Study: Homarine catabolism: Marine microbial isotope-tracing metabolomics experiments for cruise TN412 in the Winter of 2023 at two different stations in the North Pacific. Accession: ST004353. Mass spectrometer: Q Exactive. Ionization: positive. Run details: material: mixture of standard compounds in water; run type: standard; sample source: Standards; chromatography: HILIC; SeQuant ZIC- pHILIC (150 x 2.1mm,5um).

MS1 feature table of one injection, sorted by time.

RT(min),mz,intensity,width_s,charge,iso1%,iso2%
2.65,112.421,3.5e4,15,-,-,-
2.65,118.123,3.0e4,37,-,-,-
2.66,62.982,3.4e5,70,-,-,-
2.66,154.098,2.6e5,4,-,-,-
2.66,151.098,2.6e5,4,-,-,-
2.66,136.087,2.4e5,4,-,-,-
2.66,179.093,2.0e5,4,-,-,-
2.66,102.067,2.0e5,4,-,-,-
2.66,163.098,1.8e5,5,-,-,-
2.66,149.082,1.7e5,4,-,-,-
2.66,125.038,1.6e5,37,-,-,-
2.66,126.066,1.6e5,4,-,-,-
2.66,117.066,1.6e5,4,-,-,-
2.66,139.098,1.5e5,4,-,-,-
2.66,166.098,1.5e5,4,-,-,-
2.66,220.119,1.5e5,4,-,-,-
2.66,164.093,1.4e5,5,-,-,-
2.66,116.082,1.4e5,5,-,-,-
2.66,152.082,1.4e5,4,-,-,-
2.66,89.072,1.3e5,4,-,-,-
2.66,128.082,1.3e5,5,-,-,-
2.66,138.066,1.3e5,4,-,-,-
2.66,109.076,1.2e5,4,-,-,-
2.66,148.087,1.2e5,5,-,-,-
2.66,122.007,1.2e5,6,-,-,-
2.66,167.093,1.2e5,4,-,-,-
2.66,181.109,1.2e5,5,-,-,-
2.66,175.098,1.1e5,7,-,-,-
2.66,115.087,1.1e5,5,-,-,-
2.66,100.051,9.7e4,5,-,-,-
2.66,126.103,9.5e4,5,-,-,-
2.66,156.077,9.4e4,9,-,-,-
2.66,138.103,8.4e4,8,-,-,-
2.66,100.040,8.2e4,5,-,-,-
2.66,166.046,7.7e4,5,-,-,-
2.66,87.092,7.5e4,4,-,-,-
2.66,153.077,6.8e4,5,-,-,-
2.66,144.077,6.5e4,5,-,-,-
2.66,143.082,6.3e4,4,-,-,-
2.66,134.071,6.1e4,7,-,-,-
2.66,135.067,5.7e4,5,-,-,-
2.66,99.092,5.5e4,5,-,-,-
2.66,129.066,5.1e4,10,-,-,-
2.66,69.045,4.3e4,32,-,-,-
2.66,100.087,4.2e4,10,-,-,-
2.66,96.056,4.1e4,27,-,-,-
2.66,107.061,3.9e4,16,-,-,-
2.66,141.102,3.9e4,8,-,-,-
2.66,145.086,3.1e4,16,-,-,-
2.68,195.006,5.3e4,27,-,-,-
2.69,112.062,5.7e4,22,-,-,-
2.69,100.064,5.0e4,8,-,-,-
2.69,420.146,3.0e4,19,-,-,-
2.71,137.164,6.3e4,25,-,-,-
2.71,114.128,3.7e4,92,-,-,-
2.71,89.060,3.3e4,35,-,-,-
2.72,103.087,2.4e5,13,-,-,-
2.72,119.082,2.0e5,5,-,-,-
2.72,72.069,4.7e4,6,-,-,-
2.72,112.050,4.4e4,9,-,-,-
2.76,72.081,1.8e5,83,-,-,-
2.76,212.074,9.7e4,49,-,-,-
2.79,102.055,8.8e4,17,-,-,-
2.79,259.148,6.6e4,24,-,-,-
2.79,128.054,5.5e4,30,-,-,-
2.82,124.087,2.9e5,13,-,-,-
2.82,93.022,9.1e4,34,-,-,-
2.82,167.037,3.8e4,23,-,-,-
2.82,355.934,3.7e4,33,-,-,-
2.83,95.025,8.4e4,36,-,-,-
2.83,112.051,6.1e4,20,-,-,-
2.83,226.180,3.8e4,47,-,-,-
2.86,265.080,1.3e5,33,-,-,-
2.86,81.034,4.4e4,27,-,-,-
2.88,144.982,1.8e5,129,-,-,-
2.88,72.045,3.1e4,49,-,-,-
2.89,81.045,9.4e4,13,-,-,-
2.91,287.062,2.5e5,34,-,-,-
2.94,476.168,5.5e4,21,-,-,-
2.94,97.040,3.6e4,51,-,-,-
2.94,101.035,3.4e4,12,-,-,-
2.94,474.201,3.3e4,17,-,-,-
2.94,340.268,3.0e4,39,-,-,-
2.95,112.421,5.0e4,9,-,-,-
2.95,175.060,3.1e4,24,-,-,-
2.97,67.042,3.9e4,21,-,-,-
2.98,369.135,3.1e4,17,-,-,-
3.01,243.098,1.0e5,32,-,-,-
3.01,327.054,7.9e4,31,-,-,-
3.01,192.087,6.5e4,19,-,-,-
3.01,235.081,5.9e4,44,-,-,-
3.01,405.200,3.7e4,43,-,-,-
3.01,223.097,3.5e4,43,-,-,-
3.01,141.114,3.4e4,29,-,-,-
3.03,393.026,4.0e4,34,-,-,-
3.03,288.065,3.9e4,27,-,-,-
3.03,159.030,3.6e4,35,-,-,-
3.03,244.264,3.1e4,8,-,-,-
3.03,230.140,3.0e4,16,-,-,-
3.04,238.069,5.0e4,17,-,-,-
3.06,99.045,4.3e4,42,-,-,-
3.06,149.027,4.0e4,40,-,-,-
3.06,68.050,3.7e4,30,-,-,-
3.06,88.051,3.5e4,32,-,-,-
3.08,117.066,8.9e4,8,-,-,-
3.08,156.077,6.1e4,5,-,-,-
3.08,181.108,5.6e4,7,-,-,-
3.08,116.082,4.6e4,11,-,-,-
3.08,139.087,4.5e4,16,-,-,-
3.08,129.066,3.2e4,7,-,-,-
3.08,130.061,3.0e4,12,-,-,-
3.11,310.310,3.0e4,51,-,-,-
3.12,103.087,2.0e5,7,-,-,-
3.12,137.082,1.9e5,4,-,-,-
3.12,151.098,1.2e5,4,-,-,-
3.12,149.082,9.7e4,8,-,-,-
3.12,175.098,5.4e4,8,-,-,-
3.12,193.109,5.4e4,6,-,-,-
3.12,165.077,4.6e4,7,-,-,-
3.12,134.071,4.4e4,10,-,-,-
3.12,141.102,3.8e4,11,-,-,-
3.12,135.067,3.8e4,17,-,-,-
3.12,107.061,3.4e4,8,-,-,-
3.12,208.119,3.3e4,9,-,-,-
3.12,121.076,3.0e4,18,-,-,-
3.14,316.188,4.8e4,37,-,-,-
3.14,112.421,4.3e4,7,-,-,-
3.14,262.129,3.1e4,24,-,-,-
3.15,335.978,3.4e4,30,-,-,-
3.15,340.348,3.3e4,19,-,-,-
3.15,101.108,3.1e4,10,-,-,-
3.17,236.149,1.3e5,30,-,-,-
3.17,153.139,3.6e4,35,-,-,-
3.18,97.089,3.9e4,67,-,-,-
3.20,103.087,3.2e5,4,-,-,-
3.20,119.082,1.9e5,9,-,-,-
3.20,126.103,1.2e5,4,-,-,-
3.20,87.092,1.0e5,5,-,-,-
3.20,100.087,3.5e4,11,-,-,-
3.23,86.097,8.6e4,191,-,-,-
3.23,117.102,4.2e4,44,-,-,-
3.23,94.546,3.7e4,22,-,-,-
3.23,112.025,3.2e4,31,-,-,-
3.24,126.092,4.4e4,34,-,-,-
3.24,312.041,3.0e4,7,-,-,-
3.26,235.055,6.4e4,40,-,-,-
3.26,199.169,4.7e4,16,-,-,-
3.27,191.092,2.5e5,33,-,-,-
3.27,88.048,1.1e5,32,-,-,-
3.29,227.032,3.2e4,4,-,-,-
3.30,112.051,5.1e4,18,-,-,-
3.30,115.095,3.7e4,29,-,-,-
3.32,112.421,4.6e4,15,-,-,-
3.32,131.070,3.8e4,7,-,-,-
3.33,233.040,1.4e5,70,-,-,-
3.35,141.079,2.9e5,6,-,-,-
3.35,153.077,2.3e5,18,-,-,-
3.37,161.096,6.6e4,48,-,-,-
3.37,142.089,4.1e4,9,-,-,-
3.38,164.093,3.4e5,6,-,-,-
3.38,139.098,3.4e5,6,-,-,-
3.38,125.071,3.2e5,8,-,-,-
3.38,220.119,3.2e5,4,-,-,-
3.38,113.071,2.9e5,9,-,-,-
3.38,126.066,2.8e5,4,-,-,-
3.38,166.098,2.6e5,5,-,-,-
3.38,128.082,2.5e5,4,-,-,-
3.38,208.119,2.4e5,4,-,-,-
3.38,152.082,2.4e5,5,-,-,-
3.38,102.067,2.4e5,4,-,-,-
3.38,111.092,2.3e5,4,-,-,-
3.38,138.066,2.3e5,5,-,-,-
3.38,167.093,2.2e5,8,-,-,-
3.38,108.056,2.0e5,4,-,-,-
3.38,117.066,2.0e5,5,-,-,-
3.38,126.103,1.9e5,7,-,-,-
3.38,89.072,1.9e5,4,-,-,-
3.38,165.114,1.9e5,5,-,-,-
3.38,138.103,1.9e5,4,-,-,-
3.38,109.076,1.9e5,5,-,-,-
3.38,127.087,1.9e5,4,-,-,-
3.38,115.087,1.8e5,5,-,-,-
3.38,148.087,1.8e5,4,-,-,-
3.38,188.092,1.6e5,6,-,-,-
3.38,114.067,1.5e5,9,-,-,-
3.38,142.098,1.4e5,4,-,-,-
3.38,100.051,1.3e5,5,-,-,-
3.38,135.067,1.3e5,6,-,-,-
3.38,233.114,1.2e5,5,-,-,-
3.38,87.092,1.1e5,7,-,-,-
3.38,236.114,1.1e5,7,-,-,-
3.38,195.123,1.1e5,5,-,-,-
3.38,204.088,8.6e4,8,-,-,-
3.38,96.056,7.1e4,10,-,-,-
3.38,69.045,6.8e4,8,-,-,-
3.38,85.040,6.6e4,8,-,-,-
3.38,180.138,5.7e4,34,-,-,-
3.38,68.050,4.6e4,6,-,-,-
3.38,292.139,4.5e4,7,-,-,-
3.40,98.985,3.4e4,30,-,-,-
3.41,103.087,2.1e5,6,-,-,-
3.41,119.082,1.2e5,7,-,-,-
3.41,448.116,9.4e4,17,-,-,-
3.41,120.972,4.2e4,15,-,-,-
3.41,228.232,4.2e4,51,-,-,-
3.41,91.051,3.7e4,15,-,-,-
3.43,255.022,4.2e4,19,-,-,-
3.43,234.185,4.0e4,59,-,-,-
3.43,106.065,3.4e4,14,-,-,-
3.44,177.055,3.8e4,11,-,-,-
3.46,529.137,6.3e4,12,-,-,-
3.46,112.051,5.1e4,21,-,-,-
3.46,312.041,4.7e4,11,-,-,-
3.49,88.048,1.3e5,13,-,-,-
3.49,384.359,3.9e4,6,-,-,-
3.50,212.061,1.1e5,49,-,-,-
3.50,390.062,6.4e4,16,-,-,-
3.50,334.944,4.7e4,18,-,-,-
3.50,139.652,3.0e4,8,-,-,-
3.54,77.039,6.5e4,28,-,-,-
3.55,228.196,6.6e4,43,-,-,-
3.55,132.102,5.2e4,12,-,-,-
3.57,555.178,1.4e5,14,-,-,-
3.57,336.326,5.5e4,50,-,-,-
3.57,215.088,5.2e4,20,-,-,-
3.57,227.201,5.1e4,15,-,-,-
3.57,166.975,4.5e4,19,-,-,-
3.58,229.068,1.0e5,67,-,-,-
3.58,223.046,7.8e4,21,-,-,-
3.58,94.546,4.5e4,11,-,-,-
3.61,96.081,1.0e5,18,-,-,-
3.61,230.248,5.6e4,10,-,-,-
3.63,84.056,2.6e5,5,-,-,-
3.63,87.056,2.2e5,6,-,-,-
3.63,89.072,1.9e5,5,-,-,-
3.63,102.067,1.6e5,6,-,-,-
3.63,313.996,5.4e4,7,-,-,-
3.64,103.087,2.9e5,6,-,-,-
3.64,461.161,7.9e4,18,-,-,-
3.64,100.051,6.2e4,11,-,-,-
3.64,102.047,6.1e4,10,-,-,-
3.64,82.066,5.2e4,14,-,-,-
3.66,82.538,7.9e4,9,-,-,-
3.67,195.123,5.6e4,9,-,-,-
3.69,91.042,9.5e4,17,-,-,-
3.69,251.985,6.3e4,86,-,-,-
3.69,102.055,5.7e4,27,-,-,-
3.69,123.925,4.6e4,12,-,-,-
3.70,527.208,3.4e5,19,-,-,-
3.70,474.157,1.7e5,22,-,-,-
3.70,119.069,1.7e5,49,-,-,-
3.70,116.017,9.1e4,62,-,-,-
3.70,274.274,7.8e4,89,-,-,-
3.70,105.045,5.4e4,21,-,-,-
3.70,503.092,3.9e4,6,-,-,-
3.72,95.050,9.7e4,27,-,-,-
3.72,416.103,6.8e4,28,-,-,-
3.72,135.102,3.9e4,7,-,-,-
3.73,92.058,8.9e4,18,-,-,-
3.75,167.120,3.1e5,22,1,20,-
3.75,144.081,1.4e5,16,-,-,-
3.75,95.025,1.3e5,47,-,-,-
3.75,112.051,8.6e4,10,-,-,-
3.75,165.568,5.9e4,19,-,-,-
3.75,228.232,5.5e4,7,-,-,-
3.75,112.421,5.4e4,28,-,-,-
3.75,217.107,5.3e4,30,-,-,-
3.75,166.680,4.9e4,22,-,-,-
3.75,235.081,4.4e4,17,-,-,-
3.75,106.066,4.3e4,9,-,-,-
3.76,210.058,7.3e4,37,-,-,-
3.78,123.092,8.0e4,20,-,-,-
3.80,199.170,5.3e4,13,-,-,-
3.80,117.055,5.2e4,28,-,-,-
3.80,127.050,4.7e4,9,-,-,-
3.81,215.088,5.8e4,15,-,-,-
3.81,94.074,5.3e4,9,-,-,-
3.81,98.061,4.5e4,17,-,-,-
3.84,274.091,2.1e5,30,-,-,-
3.84,547.148,2.0e5,27,-,-,-
3.84,93.041,7.6e4,27,-,-,-
3.84,119.090,7.4e4,10,-,-,-
3.84,234.185,5.1e4,31,-,-,-
3.86,186.944,8.4e4,48,-,-,-
3.86,82.066,5.4e4,12,-,-,-
3.86,492.324,4.1e4,15,-,-,-
3.86,95.019,3.8e4,6,-,-,-
3.87,164.093,3.6e5,7,-,-,-
3.87,123.067,3.4e5,6,-,-,-
3.87,163.098,3.3e5,5,-,-,-
3.87,154.098,3.1e5,7,-,-,-
3.87,175.098,3.0e5,8,-,-,-
3.87,152.082,2.9e5,5,-,-,-
3.87,176.092,2.7e5,31,-,-,-
3.87,138.066,2.7e5,4,-,-,-
3.87,117.066,2.6e5,5,-,-,-
3.87,62.982,2.6e5,107,-,-,-
3.87,89.072,2.5e5,4,-,-,-
3.87,102.067,2.4e5,5,-,-,-
3.87,232.119,2.4e5,5,-,-,-
3.87,108.056,2.3e5,5,-,-,-
3.87,139.098,2.3e5,6,-,-,-
3.87,165.114,1.9e5,4,-,-,-
3.87,126.066,1.9e5,4,-,-,-
3.87,115.087,1.7e5,4,-,-,-
3.87,204.124,1.4e5,6,-,-,-
3.87,100.051,1.4e5,6,-,-,-
3.87,111.092,1.4e5,4,-,-,-
3.87,153.077,1.2e5,5,-,-,-
3.87,195.124,1.2e5,4,-,-,-
3.87,233.114,1.2e5,6,-,-,-
3.87,139.087,1.1e5,6,-,-,-
3.87,135.067,1.1e5,7,-,-,-
3.87,99.092,1.0e5,5,-,-,-
3.87,195.088,9.5e4,25,-,-,-
3.87,82.538,7.8e4,7,-,-,-
3.87,96.056,5.8e4,12,-,-,-
3.87,235.137,5.7e4,7,-,-,-
3.87,251.073,5.3e4,19,-,-,-
3.89,313.144,3.2e4,7,-,-,-
3.90,254.115,3.2e5,30,-,-,-
3.90,119.036,1.9e5,31,-,-,-
3.93,502.090,2.7e5,33,-,-,-
3.93,113.060,4.1e4,29,-,-,-
3.95,137.059,2.2e5,31,-,-,-
3.95,336.326,5.9e4,11,-,-,-
3.96,463.197,9.0e4,26,-,-,-
3.96,153.139,3.6e4,6,-,-,-
3.98,216.095,3.1e4,25,-,-,-
3.99,137.082,2.7e5,4,-,-,-
3.99,87.056,2.5e5,4,-,-,-
3.99,191.092,2.2e5,15,-,-,-
3.99,151.098,2.2e5,4,-,-,-
3.99,128.082,2.0e5,4,-,-,-
3.99,126.066,1.8e5,4,-,-,-
3.99,102.067,1.8e5,4,-,-,-
3.99,136.087,1.7e5,4,-,-,-
3.99,89.072,1.7e5,5,-,-,-
3.99,163.098,1.3e5,5,-,-,-
3.99,144.077,1.0e5,6,-,-,-
3.99,142.098,9.4e4,5,-,-,-
3.99,208.119,8.8e4,4,-,-,-
3.99,138.103,8.3e4,4,-,-,-
3.99,99.092,6.7e4,11,-,-,-
3.99,72.045,6.6e4,12,-,-,-
3.99,105.045,5.1e4,42,-,-,-
3.99,111.067,5.0e4,30,-,-,-
3.99,84.045,4.9e4,14,-,-,-
3.99,117.102,4.2e4,50,-,-,-
4.01,116.071,5.4e4,102,-,-,-
4.01,365.208,3.8e4,6,-,-,-
4.01,139.050,3.4e4,18,-,-,-
4.02,119.082,1.9e5,8,-,-,-
4.02,201.088,1.3e5,23,-,-,-
4.02,112.421,4.9e4,15,-,-,-
4.02,67.042,4.6e4,10,-,-,-
4.02,474.201,4.2e4,10,-,-,-
4.04,112.051,6.0e4,17,-,-,-
4.04,101.060,6.0e4,34,-,-,-
4.04,120.972,4.6e4,58,-,-,-
4.04,235.137,3.4e4,9,-,-,-
4.05,126.092,9.2e4,28,-,-,-
4.05,95.044,5.1e4,30,-,-,-
4.07,548.150,4.6e4,12,-,-,-
4.07,242.223,4.0e4,4,-,-,-
4.08,114.119,1.7e5,336,-,-,-
4.08,172.097,1.3e5,59,-,-,-
4.08,239.149,3.7e4,5,-,-,-
4.10,166.975,4.6e4,17,-,-,-
4.10,91.042,3.3e4,31,-,-,-
4.11,260.165,3.4e4,25,-,-,-
4.13,171.138,4.2e4,57,-,-,-
4.13,127.050,4.0e4,33,-,-,-
4.16,212.074,6.5e4,9,-,-,-
4.16,241.004,4.7e4,64,-,-,-
4.16,141.055,4.2e4,22,-,-,-
4.17,122.071,1.8e5,10,-,-,-
4.17,132.102,4.5e4,70,-,-,-
4.17,149.117,3.4e4,16,-,-,-
4.19,68.050,3.2e4,13,-,-,-
4.20,95.019,4.1e4,17,-,-,-
4.20,222.097,4.1e4,13,-,-,-
4.22,112.175,6.8e4,11,-,-,-
4.22,492.324,3.8e4,9,-,-,-
4.23,112.051,6.2e4,13,-,-,-
4.23,112.421,4.2e4,7,-,-,-
4.23,474.201,4.0e4,23,-,-,-
4.23,153.139,3.7e4,5,-,-,-
4.23,144.928,3.1e4,27,-,-,-
4.26,159.065,6.0e4,21,-,-,-
4.30,138.103,3.6e4,13,-,-,-
4.30,99.075,3.6e4,26,-,-,-
4.30,196.133,3.2e4,9,-,-,-
4.30,158.154,3.0e4,16,-,-,-
4.31,334.944,4.8e4,51,-,-,-
4.33,279.159,4.0e4,17,-,-,-
4.33,150.078,3.7e4,21,-,-,-
4.34,122.071,1.5e5,5,-,-,-
4.34,228.232,3.9e4,27,-,-,-
4.36,112.051,4.0e4,8,-,-,-
